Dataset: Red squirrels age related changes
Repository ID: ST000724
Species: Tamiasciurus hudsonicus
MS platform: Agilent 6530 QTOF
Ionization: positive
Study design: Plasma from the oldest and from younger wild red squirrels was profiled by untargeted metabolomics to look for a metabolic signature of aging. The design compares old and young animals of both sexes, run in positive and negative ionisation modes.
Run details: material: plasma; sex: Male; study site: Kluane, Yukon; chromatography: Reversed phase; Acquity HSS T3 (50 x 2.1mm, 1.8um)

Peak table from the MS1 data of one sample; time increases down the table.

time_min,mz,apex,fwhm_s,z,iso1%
26.18,759.573,3.8e3,35,-,-
26.18,966.710,3.6e3,42,-,-
26.18,813.617,3.1e3,7,-,-
26.19,594.583,1.1e4,5,1,47
26.19,948.702,6.8e3,17,-,-
26.19,576.573,6.6e3,5,1,53
26.19,864.647,6.2e3,8,1,57
26.19,778.575,3.4e3,12,1,66
26.19,337.273,3.4e3,6,-,-
26.20,619.531,1.5e4,6,1,44
26.20,756.591,1.0e4,7,1,54
26.20,329.242,1.0e4,6,2,46
26.20,339.289,4.4e3,6,1,23
26.21,787.612,8.2e3,40,-,-
26.21,699.481,5.2e3,6,1,70
26.21,714.457,5.1e3,7,-,-
26.21,758.573,4.7e3,27,-,-
26.21,760.584,3.6e3,11,-,-
26.22,951.727,1.8e4,20,1,58
26.22,569.369,1.4e4,6,1,37
26.22,664.589,1.3e4,7,1,50
26.22,771.596,5.9e3,9,-,-
26.22,650.573,5.3e3,7,1,52
26.22,657.488,4.3e3,7,1,43
26.23,772.617,1.2e4,8,1,52
26.23,675.453,4.0e3,7,-,-
26.24,770.604,9.1e3,7,-,-
26.24,873.700,5.2e3,14,-,-
26.25,840.648,1.5e4,11,1,60
26.25,720.563,4.6e3,20,1,37
26.26,846.739,3.2e3,27,-,-
26.27,653.481,9.6e3,6,1,44
26.27,730.575,9.0e3,7,1,51
26.27,752.557,3.4e3,4,1,66
26.28,824.620,1.2e4,8,1,56
26.28,874.715,3.5e3,16,-,-
26.29,862.628,6.2e3,9,-,-
26.29,832.656,5.7e3,5,1,65
26.29,852.712,1.2e4,37,-,-
26.30,733.546,3.7e3,20,-,-
26.31,370.355,5.6e3,30,-,-
26.31,701.551,4.7e3,12,1,57
26.31,943.709,3.2e3,14,-,-
26.32,826.637,3.2e3,4,-,-
26.34,819.689,3.5e3,6,-,-
26.34,946.705,3.0e3,5,-,-
26.34,369.352,1.7e4,35,-,-
26.34,903.749,9.4e3,31,-,-
26.35,669.559,2.1e4,13,-,-
26.35,637.491,1.8e4,6,1,40
26.35,897.748,5.1e3,18,-,-
26.36,637.487,1.7e4,4,1,42
26.36,696.579,1.2e4,13,1,31
26.36,785.594,4.3e3,23,-,-
26.36,929.741,3.6e3,26,-,-
26.36,813.651,3.2e3,11,-,-
26.37,615.503,3.6e3,6,-,-
26.38,895.754,6.5e3,22,-,-
26.38,950.717,5.9e3,52,-,-
26.38,790.629,3.5e3,5,-,-
26.38,690.610,3.2e3,13,-,-
26.39,671.573,1.5e4,14,1,46
26.39,670.563,1.0e4,13,-,-
26.39,922.774,4.3e3,10,-,-
26.39,689.571,3.1e3,10,-,-
26.39,904.763,3.4e3,22,-,-
26.40,894.753,9.6e3,22,-,-
26.40,896.767,7.2e3,17,-,-
26.40,928.743,4.2e3,20,-,-
26.40,923.757,3.9e3,11,-,-
26.41,924.778,3.4e3,19,-,-
26.41,910.774,3.3e3,15,-,-
26.42,182.970,6.0e3,70,-,-
26.42,717.547,5.4e3,17,1,46
26.42,877.736,3.4e3,15,-,-
26.42,935.729,3.3e3,13,-,-
26.43,931.731,5.9e3,8,-,-
26.45,719.559,8.6e3,20,-,-
26.45,776.640,6.5e3,9,-,-
26.45,946.694,3.5e3,28,-,-
26.47,808.586,4.6e3,28,-,-
26.47,867.617,3.9e3,9,1,73
26.48,605.315,4.2e3,8,1,41
26.49,413.311,1.3e4,8,2,52
26.49,862.627,5.1e3,14,1,69
26.49,824.643,4.8e3,10,-,-
26.49,877.697,3.4e3,3,-,-
26.49,846.632,3.4e3,7,-,-
26.49,147.954,3.1e3,98,-,-
26.50,406.796,3.8e3,8,2,60
26.50,732.589,1.3e4,7,1,57
26.50,591.496,1.0e4,7,1,40
26.51,715.538,6.2e3,10,1,46
26.51,882.591,5.7e3,8,1,75
26.51,754.572,5.7e3,7,1,50
26.51,825.631,5.4e3,30,1,56
26.54,931.745,6.3e3,12,-,-
26.55,969.732,5.8e3,13,1,65
26.55,922.739,3.6e3,9,1,93
26.55,927.738,7.4e3,30,-,-
26.55,629.513,6.5e3,5,1,45
26.55,897.742,3.9e3,4,-,-
26.55,905.750,3.4e3,8,-,-
26.56,641.513,6.7e3,8,-,-
26.56,921.684,4.3e3,19,-,-
26.57,642.528,3.4e3,6,-,-
26.60,619.295,3.1e3,10,1,52
26.60,414.793,3.3e3,7,2,48
26.62,903.737,6.6e3,3,-,-
26.62,435.306,4.3e3,9,2,62
26.62,668.533,3.9e3,10,-,-
26.63,426.319,1.6e4,7,2,55
26.63,852.682,4.5e3,3,-,-
26.63,895.723,3.9e3,3,-,-
26.64,908.607,7.7e3,8,1,72
26.64,893.636,4.1e3,4,-,-
26.65,667.529,8.2e3,15,-,-
26.67,853.693,3.2e3,7,-,-
26.69,852.708,6.0e3,29,1,56
26.69,921.699,3.1e3,21,-,-
26.70,733.542,1.1e4,19,1,48
26.70,924.774,3.5e3,5,-,-
26.70,905.751,3.4e3,5,-,-
26.70,866.664,3.1e3,11,1,82
26.71,894.753,1.0e4,34,1,69
26.71,850.636,3.2e3,16,-,-
26.72,922.776,4.6e3,23,-,-
26.73,662.605,7.3e3,7,1,51
26.74,828.651,8.4e3,8,1,56
26.74,923.741,4.5e3,9,-,-
26.74,925.735,4.4e3,5,-,-
26.75,927.732,9.1e3,27,1,60
26.75,820.661,4.1e3,9,1,65
26.75,641.612,3.9e3,3,-,-
26.76,787.635,6.2e3,6,-,-
26.76,788.636,5.2e3,3,1,48
26.77,749.551,1.1e4,12,1,50
26.77,317.243,4.5e3,7,2,40
26.77,878.726,3.1e3,13,-,-
26.78,640.602,8.3e3,5,-,-
26.79,577.520,2.1e4,6,1,44
26.79,612.558,1.2e4,6,1,43
26.79,971.769,3.4e3,16,1,55
26.80,963.704,4.2e3,102,-,-
26.80,681.509,6.1e3,6,1,47
26.80,923.732,5.1e3,12,-,-
26.80,774.619,3.2e3,8,1,66
26.81,579.440,3.4e3,7,1,45
26.82,840.647,5.9e3,10,1,59
26.83,970.769,5.3e3,20,-,-
26.83,824.652,4.2e3,11,-,-
26.84,838.632,1.0e4,12,1,60
26.84,924.751,3.8e3,10,-,-
26.85,947.697,1.3e4,24,1,69
26.85,630.581,4.1e3,7,1,53
26.87,924.770,3.9e3,11,-,-
26.87,854.665,3.2e3,5,-,-
26.89,697.581,3.2e3,12,-,-
26.90,836.663,4.4e3,13,-,-
26.90,721.575,1.7e4,8,1,53
26.91,688.620,5.3e3,7,1,57
26.92,666.634,3.9e3,8,-,-
26.93,876.776,4.3e3,17,-,-
26.93,715.544,3.3e3,47,-,-
26.95,800.652,9.4e3,9,-,-
26.95,931.800,3.8e3,7,-,-
26.95,758.586,3.5e3,23,-,-
26.95,897.758,5.0e3,26,-,-
26.97,923.750,4.6e3,6,-,-
26.98,989.774,3.2e3,17,-,-
27.00,953.743,1.2e4,36,-,-
27.00,930.830,4.6e3,10,-,-
27.00,931.810,4.0e3,4,-,-
27.00,833.704,3.1e3,6,-,-
27.00,905.769,3.6e3,22,-,-
27.01,839.693,6.3e3,7,1,59
27.01,904.793,4.7e3,9,-,-
27.02,954.747,8.0e3,34,-,-
27.02,811.616,4.7e3,10,-,-
27.02,948.719,4.4e3,4,-,-
27.02,929.744,3.8e3,4,-,-
27.04,877.749,5.0e3,33,-,-
27.05,789.674,5.7e3,7,1,51
27.05,878.739,3.3e3,15,-,-
27.06,601.343,3.7e3,6,-,-
27.07,788.618,4.4e3,61,-,-
27.07,827.691,4.2e3,10,1,67
27.09,339.290,1.0e4,6,1,23
27.09,787.612,5.0e3,61,-,-
27.09,659.505,3.1e3,8,-,-
27.10,666.605,1.3e4,8,-,-
27.10,330.251,8.4e3,7,2,49
27.10,621.546,5.0e3,6,1,49
27.10,701.493,5.0e3,7,-,-
27.10,652.588,4.6e3,8,1,48
27.10,843.665,3.6e3,13,-,-
27.10,705.502,3.9e3,6,1,57
27.11,702.496,3.6e3,7,-,-
27.13,721.575,1.0e4,9,1,53
27.13,668.540,5.8e3,7,-,-
27.14,945.703,3.2e3,18,-,-
27.15,804.679,3.3e3,9,-,-
27.19,420.318,7.1e3,8,2,55
27.21,815.698,4.4e3,6,-,-
27.22,897.744,3.5e3,47,-,-
27.28,873.697,3.5e3,42,-,-
27.29,805.607,3.3e3,10,-,-
27.30,878.746,3.2e3,35,-,-
27.31,827.692,8.8e3,4,1,58
27.32,889.721,4.1e3,52,-,-
27.33,866.668,9.5e3,8,1,57
27.35,933.720,6.5e3,35,-,-
27.35,828.687,4.9e3,8,-,-
27.37,827.674,8.2e3,2,-,-
27.37,883.762,7.6e3,106,1,36
27.37,673.580,3.7e3,32,-,-
27.38,697.576,3.1e3,15,-,-
27.39,876.780,5.7e3,40,-,-
27.39,931.819,4.7e3,5,-,-
27.43,882.761,2.0e4,102,-,-
27.43,877.753,5.5e3,51,-,-
27.43,844.669,4.2e3,11,-,-
27.44,934.723,4.1e3,38,-,-
27.45,931.804,5.0e3,8,-,-
27.45,924.756,3.1e3,46,-,-
27.45,827.652,7.6e3,25,1,58
27.45,948.707,6.3e3,27,-,-
27.45,595.471,5.7e3,37,-,-
27.45,926.737,4.4e3,42,-,-
27.45,865.672,4.1e3,7,-,-
27.46,834.678,7.3e3,8,1,57
27.46,864.647,6.2e3,9,-,-
27.47,676.622,7.3e3,7,1,53
27.48,945.698,3.9e3,45,-,-
27.48,759.568,3.1e3,14,-,-
27.49,654.640,4.5e3,8,1,58
27.50,892.688,3.7e3,9,1,71
27.51,657.509,4.8e3,8,1,55
27.53,965.723,7.2e3,59,1,68
27.54,631.529,6.1e3,7,1,48
27.54,910.777,4.5e3,60,-,-
27.54,632.530,3.2e3,7,-,-
27.55,573.431,3.6e3,15,1,49
27.59,604.599,7.1e3,8,1,44
27.60,622.614,9.9e3,7,1,50
27.60,868.682,9.2e3,10,1,67
27.60,167.066,3.1e3,23,-,-
27.63,601.517,5.2e3,8,1,50
27.64,876.779,5.1e3,13,-,-
27.66,909.778,1.7e4,104,-,-
27.68,926.755,3.9e3,8,-,-
27.68,759.564,3.8e3,9,1,68
27.69,930.805,6.6e3,71,-,-
27.70,875.710,5.3e3,91,-,-
27.72,741.554,3.7e3,12,1,55
27.74,699.539,3.6e3,15,-,-
27.77,717.545,7.0e3,33,1,54
27.80,670.604,2.1e4,7,-,-
27.80,671.592,1.5e4,8,1,39
27.80,648.629,7.5e3,7,1,52
27.80,630.618,3.6e3,7,1,55
27.80,641.526,3.4e3,10,1,50
27.84,885.707,3.6e3,15,-,-
27.87,795.610,3.2e3,43,-,-
27.88,906.764,3.6e3,18,-,-
27.89,683.526,2.1e4,7,1,45
27.89,678.571,3.2e3,9,1,53
27.94,932.726,4.3e3,12,-,-
27.95,926.774,4.0e3,8,-,-
27.97,923.726,3.9e3,54,-,-
27.98,427.328,9.5e3,8,2,51
27.99,895.672,3.1e3,5,-,-
28.01,948.716,3.2e3,16,-,-
28.01,900.743,3.2e3,12,-,-
28.03,955.762,9.9e3,36,1,66
28.03,919.736,3.4e3,90,-,-
28.05,619.528,1.1e4,7,1,42
28.08,734.575,3.5e3,16,-,-
28.09,899.751,5.5e3,8,-,-
28.09,813.625,3.3e3,8,1,62
28.10,933.722,5.3e3,26,-,-
28.11,733.572,6.9e3,13,-,-
28.13,715.529,1.7e4,13,1,46
28.19,923.725,3.7e3,13,-,-
28.19,670.569,3.6e3,43,-,-
28.22,886.683,4.0e3,60,-,-
28.25,898.784,7.4e3,73,-,-
28.27,885.683,6.5e3,48,-,-
28.27,923.722,3.5e3,21,-,-
28.30,182.972,6.0e3,68,-,-
28.30,687.570,3.8e3,38,-,-
28.31,633.508,8.8e3,9,1,45
28.34,751.584,3.6e3,11,1,68
28.35,690.637,6.7e3,8,1,54
28.35,856.705,5.1e3,7,-,-
28.36,954.763,4.4e3,94,-,-
28.37,899.766,5.9e3,25,-,-
28.40,143.029,3.2e3,5,-,-
28.42,640.589,4.7e3,7,-,-
28.44,734.575,3.2e3,13,-,-
28.45,605.552,6.9e3,8,1,45
28.45,669.581,4.7e3,7,-,-
28.47,577.518,4.3e3,10,1,54
28.48,847.595,3.2e3,9,1,61
28.50,807.612,3.8e3,17,-,-
28.50,658.613,2.1e4,8,1,49
28.51,636.631,8.8e3,8,1,59
28.52,618.620,5.6e3,8,-,-
28.54,715.532,7.5e3,13,1,52
28.54,844.680,3.9e3,15,-,-
28.55,949.718,1.8e4,44,1,69
28.56,948.719,3.3e3,50,-,-
28.62,930.763,5.1e3,9,-,-
28.63,926.790,6.3e3,44,-,-
28.63,899.765,5.8e3,39,-,-
28.63,696.584,3.4e3,41,-,-
28.65,701.549,1.6e4,10,1,51
28.65,575.446,4.2e3,10,-,-
28.68,930.757,5.4e3,12,-,-
28.74,669.561,4.8e3,45,-,-
28.74,684.599,3.2e3,8,-,-
28.75,735.590,1.4e4,14,1,50
28.77,829.672,4.7e3,19,-,-
28.77,968.753,4.4e3,57,-,-
28.77,687.566,3.5e3,20,-,-
28.80,659.524,8.8e3,12,-,-
28.82,660.528,3.7e3,13,-,-
28.91,603.534,8.4e3,11,1,40
28.92,851.711,3.0e3,61,-,-
28.95,829.691,6.1e3,16,1,59
29.01,167.068,3.4e3,44,-,-
29.02,683.573,5.8e3,84,-,-
29.02,305.019,3.3e3,22,-,-
29.06,684.579,3.2e3,43,-,-
29.09,893.746,3.5e3,28,-,-
29.10,829.666,3.5e3,17,-,-
29.11,715.533,6.2e3,13,-,-
29.13,716.535,3.2e3,15,-,-
29.18,735.589,1.1e4,12,1,53
29.18,718.550,4.9e3,19,-,-
29.21,717.546,1.0e4,19,-,-
29.22,930.763,4.5e3,8,-,-
29.24,948.763,3.1e3,4,-,-
29.28,920.765,4.5e3,63,-,-
29.30,685.542,1.9e4,9,1,49
29.35,870.702,7.8e3,13,1,63
29.45,956.756,3.2e3,13,-,-
29.46,698.604,5.5e3,11,1,52
29.47,733.553,4.1e3,48,-,-
29.48,936.741,6.0e3,17,1,50
29.55,909.754,4.1e3,9,1,62
29.59,650.646,1.2e4,9,1,47
29.59,632.635,7.3e3,9,1,45
29.66,702.553,7.1e3,23,-,-
29.68,701.550,1.3e4,25,-,-
29.68,741.547,3.7e3,12,1,61
29.72,930.719,7.3e3,25,-,-
29.81,718.559,3.5e3,15,-,-
29.82,880.733,4.6e3,15,-,-
29.94,883.760,3.3e3,17,-,-
